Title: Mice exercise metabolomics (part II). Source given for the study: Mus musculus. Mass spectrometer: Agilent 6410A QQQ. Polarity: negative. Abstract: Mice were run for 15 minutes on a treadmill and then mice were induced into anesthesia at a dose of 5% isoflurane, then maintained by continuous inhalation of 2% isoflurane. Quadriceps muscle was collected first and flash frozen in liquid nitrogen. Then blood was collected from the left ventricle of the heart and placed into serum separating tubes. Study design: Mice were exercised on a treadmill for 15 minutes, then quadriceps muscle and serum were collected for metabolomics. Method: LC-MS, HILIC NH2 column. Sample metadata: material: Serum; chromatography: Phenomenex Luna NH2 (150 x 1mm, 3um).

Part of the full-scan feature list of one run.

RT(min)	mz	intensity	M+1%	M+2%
10.27	982.865	1.9e3	-	-
10.29	508.584	2.9e3	-	-
10.29	332.740	1.7e3	-	-
10.34	262.901	3.1e3	-	-
10.34	264.898	2.9e3	-	-
10.34	288.984	1.7e3	-	-
10.34	250.836	1.7e3	-	-
10.35	119.035	4.6e3	-	-
10.35	283.041	4.4e3	-	-
10.35	147.987	3.9e3	-	-
10.35	1011.030	3.9e3	-	-
10.35	226.924	3.3e3	-	-
10.35	395.053	3.0e3	-	-
10.35	168.965	3.0e3	-	-
10.35	228.921	2.9e3	-	-
10.35	326.985	2.7e3	-	-
10.35	381.037	2.5e3	-	-
10.35	600.937	2.5e3	-	-
10.35	286.881	2.4e3	-	-
10.37	365.043	3.4e3	-	-
10.37	447.045	2.5e3	-	-
10.37	450.951	2.3e3	-	-
10.37	400.956	2.1e3	-	-
10.37	342.996	2.0e3	-	-
10.37	160.998	1.9e3	-	-
10.37	396.898	1.8e3	-	-
10.39	215.056	6.0e3	-	-
10.39	253.033	5.7e3	-	-
10.39	193.010	4.7e3	-	-
10.39	392.993	4.3e3	-	-
10.39	321.013	3.6e3	-	-
10.39	310.989	3.1e3	-	-
10.39	185.044	2.9e3	-	-
10.39	368.948	2.2e3	-	-
10.39	1033.985	2.2e3	-	-
10.39	332.971	1.9e3	-	-
10.39	231.055	1.9e3	-	-
10.40	187.993	3.2e3	-	-
10.40	250.968	2.3e3	-	-
10.40	130.065	2.0e3	-	-
10.40	174.056	1.9e3	-	-
10.40	583.316	1.6e3	-	-
10.42	348.968	3.4e3	-	-
10.42	171.138	3.1e3	-	-
10.42	315.116	2.7e3	-	-
10.42	420.942	2.6e3	-	-
10.42	340.935	2.3e3	-	-
10.42	522.992	1.9e3	-	-
10.42	416.960	1.9e3	-	-
10.42	498.954	1.7e3	-	-
10.42	597.317	1.6e3	-	-
10.44	364.981	4.0e3	-	-
10.44	338.938	3.6e3	-	-
10.44	199.022	3.2e3	-	-
10.44	474.992	3.0e3	-	-
10.44	282.977	2.4e3	-	-
10.44	196.025	1.8e3	-	-
10.44	247.038	1.8e3	-	-
10.44	539.274	1.7e3	-	-
10.44	256.935	1.6e3	-	-
10.45	502.943	2.6e3	-	-
10.45	584.943	2.5e3	-	-
10.45	422.938	2.5e3	-	-
10.47	280.980	6.4e3	-	-
10.47	526.903	2.2e3	-	-
10.47	292.040	2.2e3	-	-
10.47	469.229	2.1e3	-	-
10.47	314.027	1.7e3	-	-
10.49	283.266	3.4e3	-	-
10.49	374.043	2.4e3	-	-
10.49	663.041	2.0e3	-	-
10.49	450.971	1.8e3	-	-
10.49	465.237	1.6e3	-	-
10.50	581.041	2.9e3	-	-
10.50	248.977	2.8e3	-	-
10.50	129.091	2.1e3	-	-
10.50	340.993	2.0e3	-	-
10.50	580.958	2.0e3	-	-
10.50	368.965	1.9e3	-	-
10.50	322.971	1.8e3	-	-
10.52	556.995	2.4e3	-	-
10.52	439.022	2.3e3	-	-
10.52	614.969	2.0e3	-	-
10.52	340.988	1.9e3	-	-
10.52	748.914	1.7e3	-	-
10.54	509.014	4.4e3	-	-
10.54	357.017	3.4e3	-	-
10.54	102.959	2.4e3	-	-
10.54	332.977	1.8e3	-	-
10.54	444.903	1.8e3	-	-
10.55	320.974	4.1e3	-	-
10.55	198.977	3.7e3	-	-
10.55	447.039	2.3e3	-	-
10.55	167.032	2.2e3	-	-
10.55	666.928	2.2e3	-	-
10.55	306.951	1.7e3	-	-
10.55	668.928	1.7e3	-	-
10.57	499.041	4.9e3	-	-
10.57	275.014	4.4e3	-	-
10.57	446.982	3.0e3	-	-
